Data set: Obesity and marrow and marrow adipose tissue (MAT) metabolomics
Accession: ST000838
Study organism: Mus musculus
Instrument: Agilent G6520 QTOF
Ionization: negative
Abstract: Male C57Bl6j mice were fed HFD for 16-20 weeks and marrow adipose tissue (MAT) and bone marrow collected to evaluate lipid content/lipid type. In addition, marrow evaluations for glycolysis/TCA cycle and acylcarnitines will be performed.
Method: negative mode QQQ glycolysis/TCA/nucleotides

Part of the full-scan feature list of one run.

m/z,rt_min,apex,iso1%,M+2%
509.225,1.55,1.4e3,-,-
639.310,1.55,1.3e3,-,-
683.330,1.55,1.3e3,-,-
717.341,1.55,1.2e3,-,-
633.300,1.55,9.3e2,-,-
801.376,1.55,9.2e2,-,-
747.349,1.55,9.2e2,-,-
645.308,1.55,8.9e2,-,-
821.388,1.55,8.0e2,-,-
157.125,1.55,7.8e2,-,-
579.281,1.56,1.1e3,-,-
479.217,1.56,8.8e2,-,-
725.351,1.58,1.1e3,-,-
711.340,1.58,1.0e3,-,-
563.286,1.58,8.2e2,-,-
250.984,1.60,1.6e3,-,-
285.102,1.60,1.3e3,-,-
757.373,1.60,1.1e3,-,-
233.045,1.60,8.7e2,-,-
132.873,1.61,1.6e3,-,-
664.342,1.61,1.6e3,-,-
403.001,1.61,1.3e3,-,-
491.260,1.61,1.2e3,-,-
211.934,1.61,1.1e3,-,-
297.031,1.61,1.0e3,-,-
791.368,1.63,1.2e3,-,-
263.059,1.63,1.1e3,-,-
177.039,1.63,1.1e3,-,-
638.331,1.63,8.5e2,-,-
736.365,1.63,8.5e2,-,-
334.142,1.63,8.0e2,-,-
372.140,1.65,1.6e3,-,-
367.071,1.65,1.6e3,-,-
432.263,1.65,1.2e3,-,-
359.113,1.65,1.2e3,-,-
330.089,1.65,1.2e3,-,-
343.106,1.65,1.2e3,-,-
402.150,1.65,1.1e3,-,-
212.932,1.65,1.0e3,-,-
332.920,1.65,1.0e3,-,-
377.094,1.65,9.1e2,-,-
460.233,1.66,1.7e3,-,-
514.275,1.66,1.6e3,-,-
275.108,1.66,1.4e3,-,-
447.247,1.66,1.4e3,-,-
401.200,1.66,1.2e3,-,-
290.075,1.66,1.2e3,-,-
257.930,1.66,1.1e3,-,-
289.097,1.66,1.1e3,-,-
360.145,1.66,1.0e3,-,-
311.912,1.66,1.0e3,-,-
255.826,1.66,9.4e2,-,-
588.312,1.66,8.2e2,-,-
572.314,1.66,8.2e2,-,-
474.247,1.68,1.8e3,-,-
490.280,1.68,1.7e3,-,-
544.284,1.68,1.5e3,-,-
443.195,1.68,1.5e3,-,-
498.247,1.68,1.3e3,-,-
356.998,1.68,1.3e3,-,-
195.034,1.68,1.3e3,-,-
680.345,1.68,1.1e3,-,-
682.336,1.68,9.6e2,-,-
164.839,1.70,1.5e3,-,-
458.219,1.70,1.5e3,-,-
313.912,1.70,8.3e2,-,-
861.408,1.71,1.8e3,-,-
831.399,1.71,1.8e3,48,56
407.282,1.71,1.8e3,-,-
628.299,1.71,1.6e3,-,-
723.361,1.71,1.6e3,47,-
591.299,1.71,1.6e3,-,-
781.378,1.71,1.6e3,47,-
797.390,1.71,1.5e3,50,-
827.409,1.71,1.4e3,-,-
855.411,1.71,1.4e3,-,-
417.204,1.71,1.4e3,-,-
837.415,1.71,1.3e3,-,-
903.443,1.71,1.3e3,-,-
710.357,1.71,1.3e3,-,-
871.426,1.71,1.3e3,-,-
857.406,1.71,1.2e3,-,-
636.344,1.71,1.2e3,-,-
885.436,1.71,1.2e3,-,-
887.434,1.71,1.2e3,-,-
901.441,1.71,1.1e3,-,-
702.346,1.71,1.1e3,-,-
853.425,1.71,1.0e3,-,-
768.378,1.71,9.9e2,-,-
594.291,1.71,9.7e2,-,-
141.019,1.71,8.2e2,-,-
814.405,1.71,8.0e2,-,-
132.870,1.73,1.6e3,-,-
817.392,1.73,1.6e3,-,-
790.380,1.73,1.4e3,-,-
772.378,1.73,1.2e3,-,-
654.314,1.73,1.2e3,-,-
873.423,1.73,1.2e3,-,-
432.243,1.73,1.2e3,-,-
632.298,1.73,1.2e3,-,-
640.310,1.73,1.1e3,-,-
849.400,1.73,1.1e3,-,-
742.380,1.73,9.7e2,-,-
738.362,1.73,9.5e2,-,-
779.385,1.73,9.4e2,-,-
464.258,1.73,9.2e2,-,-
566.282,1.73,9.2e2,-,-
734.355,1.73,8.7e2,-,-
606.331,1.73,8.0e2,-,-
330.923,1.75,1.5e3,-,-
309.103,1.75,1.0e3,-,-
795.374,1.75,9.9e2,-,-
415.180,1.76,1.8e3,-,-
369.144,1.78,1.4e3,-,-
128.035,1.78,9.3e2,-,-
762.365,1.78,8.0e2,-,-
502.252,1.79,1.8e3,-,-
756.378,1.79,1.0e3,-,-
365.145,1.81,1.4e3,-,-
532.294,1.81,1.4e3,-,-
300.932,1.81,1.3e3,-,-
841.401,1.81,1.3e3,-,-
246.943,1.81,1.3e3,-,-
418.234,1.81,1.2e3,-,-
678.338,1.81,1.1e3,-,-
742.371,1.81,9.9e2,-,-
851.414,1.81,9.4e2,-,-
919.440,1.81,9.2e2,-,-
660.310,1.83,1.9e3,-,-
459.307,1.83,1.7e3,-,-
847.408,1.83,1.7e3,-,-
700.348,1.83,1.7e3,-,-
843.416,1.83,1.6e3,-,-
612.289,1.83,1.6e3,-,-
859.410,1.83,1.5e3,-,-
568.274,1.83,1.5e3,-,-
728.366,1.83,1.4e3,-,-
562.270,1.83,1.4e3,-,-
712.345,1.83,1.3e3,-,-
532.279,1.83,1.2e3,-,-
875.418,1.83,1.2e3,-,-
881.424,1.83,1.1e3,-,-
857.413,1.83,1.0e3,-,-
708.343,1.83,9.6e2,-,-
853.410,1.83,9.5e2,-,-
492.252,1.83,9.4e2,-,-
666.326,1.83,8.8e2,-,-
883.433,1.83,8.6e2,-,-
365.151,1.84,1.7e3,-,-
572.272,1.84,1.6e3,-,-
863.414,1.84,1.6e3,-,-
588.278,1.84,1.5e3,-,-
849.408,1.84,1.3e3,-,-
454.201,1.84,1.2e3,-,-
774.379,1.84,1.2e3,-,-
879.413,1.84,1.2e3,-,-
468.230,1.84,1.2e3,-,-
554.257,1.84,1.2e3,-,-
636.334,1.84,1.1e3,-,-
905.437,1.84,1.0e3,-,-
846.411,1.84,1.0e3,-,-
390.251,1.84,9.4e2,-,-
430.194,1.84,8.9e2,-,-
830.406,1.84,8.4e2,-,-
560.262,1.86,1.8e3,-,-
801.385,1.86,1.8e3,-,-
819.387,1.86,1.8e3,57,87
676.318,1.86,1.7e3,-,-
831.407,1.86,1.7e3,-,-
546.260,1.86,1.6e3,-,-
751.365,1.86,1.6e3,-,-
783.388,1.86,1.4e3,-,-
861.410,1.86,1.4e3,-,-
97.068,1.86,1.3e3,-,-
522.261,1.86,1.3e3,-,-
795.394,1.86,1.3e3,-,-
877.417,1.86,1.3e3,-,-
779.370,1.86,1.3e3,-,-
839.398,1.86,1.2e3,-,-
837.401,1.86,1.2e3,-,-
770.382,1.86,1.2e3,-,-
580.297,1.86,1.2e3,-,-
478.244,1.86,1.1e3,-,-
764.366,1.86,1.1e3,-,-
520.251,1.86,1.1e3,-,-
311.141,1.86,1.0e3,-,-
889.422,1.86,1.0e3,-,-
786.384,1.86,9.5e2,-,-
758.368,1.86,8.3e2,-,-
737.365,1.88,1.8e3,-,-
723.346,1.88,1.7e3,-,-
504.253,1.88,1.6e3,-,-
721.348,1.88,1.5e3,-,-
516.260,1.88,1.5e3,-,-
811.402,1.88,1.4e3,-,-
793.387,1.88,1.4e3,-,-
772.382,1.88,1.3e3,-,-
456.202,1.88,1.2e3,-,-
548.277,1.88,1.2e3,-,-
903.436,1.88,1.2e3,-,-
592.306,1.88,1.0e3,-,-
704.343,1.88,9.8e2,-,-
169.089,1.89,1.8e3,-,-
315.151,1.89,1.7e3,-,-
751.357,1.89,1.7e3,-,-
566.290,1.89,1.5e3,-,-
634.299,1.89,1.5e3,-,-
690.329,1.89,1.4e3,-,-
670.323,1.89,1.4e3,-,-
512.239,1.89,1.4e3,-,-
835.397,1.89,1.3e3,-,-
297.140,1.89,1.3e3,-,-
748.353,1.89,1.2e3,-,-
750.357,1.89,1.2e3,-,-
626.300,1.89,1.2e3,-,-
358.169,1.89,1.1e3,-,-
668.329,1.89,9.5e2,-,-
167.074,1.89,9.4e2,-,-
418.223,1.89,9.1e2,-,-
659.538,1.89,8.8e2,-,-
720.344,1.89,8.1e2,-,-
137.062,1.91,1.8e3,-,-
807.386,1.91,1.7e3,-,-
211.103,1.91,1.7e3,-,-
514.261,1.91,1.6e3,-,-
186.976,1.91,1.6e3,-,-
737.373,1.91,1.6e3,-,-
153.093,1.91,1.5e3,-,-
809.403,1.91,1.3e3,-,-
823.388,1.91,1.3e3,-,-
349.165,1.91,1.2e3,-,-
281.251,1.91,1.2e3,-,-
95.052,1.91,1.1e3,-,-
696.343,1.91,1.1e3,-,-
825.405,1.91,1.1e3,-,-
804.392,1.91,1.1e3,-,-
706.340,1.91,1.1e3,-,-
143.072,1.91,9.8e2,-,-
227.204,1.91,8.5e2,-,-
341.175,1.93,1.8e3,-,-
582.291,1.93,1.6e3,-,-
526.244,1.93,1.4e3,-,-
109.064,1.93,1.3e3,-,-
137.096,1.93,1.2e3,-,-
650.312,1.93,1.1e3,-,-
73.031,1.93,1.1e3,-,-
626.310,1.93,9.6e2,-,-
120.902,1.93,9.2e2,-,-
379.162,1.94,1.8e3,-,-
283.152,1.94,1.8e3,-,-
243.128,1.94,1.6e3,-,-
199.100,1.94,1.5e3,-,-
363.173,1.94,1.5e3,-,-
99.046,1.94,1.4e3,-,-
327.154,1.94,1.3e3,-,-
87.010,1.94,1.2e3,-,-
492.258,1.94,1.2e3,-,-
285.146,1.94,1.1e3,-,-
123.080,1.94,9.3e2,-,-
452.213,1.94,8.0e2,-,-
271.121,1.96,1.7e3,-,-
383.206,1.96,1.7e3,-,-
269.141,1.96,1.6e3,-,-
129.058,1.96,1.6e3,-,-
90.987,1.96,1.5e3,-,-
215.096,1.96,1.3e3,-,-
57.036,1.96,1.3e3,-,-
289.132,1.96,1.3e3,-,-
799.379,1.96,1.2e3,-,-
319.174,1.96,1.2e3,-,-
227.126,1.96,1.0e3,-,-
813.393,1.96,1.0e3,-,-
710.348,1.96,8.8e2,-,-
76.971,1.98,1.8e3,-,-
195.106,1.98,1.6e3,-,-
109.998,1.98,1.1e3,-,-
111.046,1.99,1.8e3,-,-
217.110,1.99,1.3e3,-,-
127.042,1.99,1.1e3,-,-
456.194,2.01,1.2e3,-,-
119.036,2.04,1.8e3,-,-
609.279,2.04,1.8e3,-,-
761.349,2.04,1.7e3,-,-
94.926,2.04,1.6e3,-,-
658.311,2.04,1.6e3,-,-
198.957,2.04,1.4e3,-,-
672.314,2.04,1.4e3,-,-
314.910,2.04,1.3e3,-,-
222.953,2.04,9.5e2,-,-
272.941,2.04,9.4e2,-,-
637.303,2.06,1.7e3,-,-
604.271,2.06,1.6e3,-,-
309.107,2.06,1.6e3,-,-
276.935,2.06,1.5e3,-,-
556.247,2.06,1.5e3,-,-
323.112,2.06,1.4e3,-,-
152.885,2.06,1.3e3,-,-
435.194,2.06,1.3e3,-,-
150.889,2.06,1.3e3,-,-
257.825,2.06,9.0e2,-,-
287.061,2.08,1.7e3,-,-
358.156,2.08,1.6e3,-,-
498.234,2.08,1.5e3,-,-
307.100,2.08,1.2e3,-,-
751.345,2.08,9.9e2,-,-
257.929,2.09,1.4e3,-,-
400.162,2.09,1.2e3,-,-
706.329,2.09,9.7e2,-,-
246.055,2.11,1.6e3,-,-
442.188,2.11,1.6e3,-,-
374.147,2.11,1.5e3,-,-
299.110,2.11,1.5e3,-,-
377.105,2.11,1.0e3,-,-
354.140,2.11,1.0e3,-,-
564.268,2.11,8.0e2,-,-
323.106,2.13,1.5e3,-,-
482.226,2.13,1.4e3,-,-
419.183,2.13,1.3e3,-,-
337.124,2.13,1.2e3,-,-
694.310,2.13,1.0e3,-,-
596.293,2.13,9.8e2,-,-
138.894,2.13,8.3e2,-,-
546.249,2.14,1.8e3,-,-
250.045,2.14,1.8e3,-,-
375.158,2.14,1.6e3,-,-
316.068,2.14,1.5e3,-,-
351.140,2.14,1.5e3,-,-
390.145,2.14,1.4e3,-,-
660.318,2.14,1.3e3,-,-
416.173,2.14,1.3e3,-,-
534.221,2.14,9.6e2,-,-
316.115,2.14,9.1e2,-,-
346.113,2.14,8.4e2,-,-
508.242,2.14,8.3e2,-,-
632.287,2.16,1.9e3,-,-
634.290,2.16,1.9e3,-,-
549.254,2.16,1.7e3,-,-
288.070,2.16,1.3e3,-,-
370.139,2.16,1.3e3,-,-
414.166,2.16,1.2e3,-,-
253.088,2.16,1.2e3,-,-
408.193,2.16,9.7e2,-,-
130.949,2.16,8.9e2,-,-
432.184,2.18,1.8e3,-,-
297.113,2.18,1.6e3,-,-
528.258,2.18,1.3e3,-,-
468.228,2.18,1.2e3,-,-
295.125,2.18,1.1e3,-,-
488.224,2.19,1.8e3,-,-
195.907,2.19,1.1e3,-,-
276.054,2.19,1.0e3,-,-
400.155,2.21,1.3e3,-,-
101.933,2.21,1.1e3,-,-
375.167,2.23,1.5e3,-,-
330.104,2.23,1.3e3,-,-
572.256,2.23,1.3e3,-,-
600.293,2.23,1.2e3,-,-
957.978,2.23,1.1e3,-,-
580.269,2.23,1.1e3,-,-
678.315,2.23,1.1e3,-,-
666.303,2.23,1.0e3,-,-
522.239,2.24,1.7e3,-,-
694.322,2.24,1.7e3,-,-
773.378,2.24,1.6e3,-,-
785.381,2.24,1.5e3,-,-
769.369,2.24,1.5e3,-,-
538.251,2.24,1.4e3,-,-
791.378,2.24,1.3e3,-,-
672.334,2.24,1.3e3,-,-
775.376,2.24,9.7e2,-,-
658.325,2.24,8.7e2,-,-
780.374,2.24,8.3e2,-,-
799.376,2.26,1.8e3,-,-
823.390,2.26,1.7e3,-,-
837.395,2.26,1.7e3,-,-
817.395,2.26,1.5e3,-,-
815.379,2.26,1.5e3,-,-
853.397,2.26,1.4e3,-,-
841.394,2.26,1.2e3,-,-
835.398,2.26,1.1e3,-,-
895.428,2.26,8.0e2,-,-
894.951,2.28,1.8e3,-,-
155.868,2.28,1.4e3,-,-
844.954,2.28,1.3e3,-,-
630.966,2.28,1.2e3,-,-
730.959,2.28,1.0e3,-,-
694.964,2.29,1.7e3,-,-
594.968,2.29,8.4e2,-,-
580.969,2.31,1.5e3,-,-
480.975,2.31,1.4e3,-,-
530.972,2.31,1.3e3,-,-
164.839,2.31,1.3e3,-,-
494.974,2.31,1.2e3,-,-
244.988,2.31,1.1e3,-,-
644.965,2.31,9.9e2,-,-
169.836,2.33,8.0e2,-,-
444.977,2.34,1.6e3,-,-
132.869,2.34,1.2e3,-,-
394.979,2.36,1.4e3,-,-
194.990,2.36,1.2e3,-,-
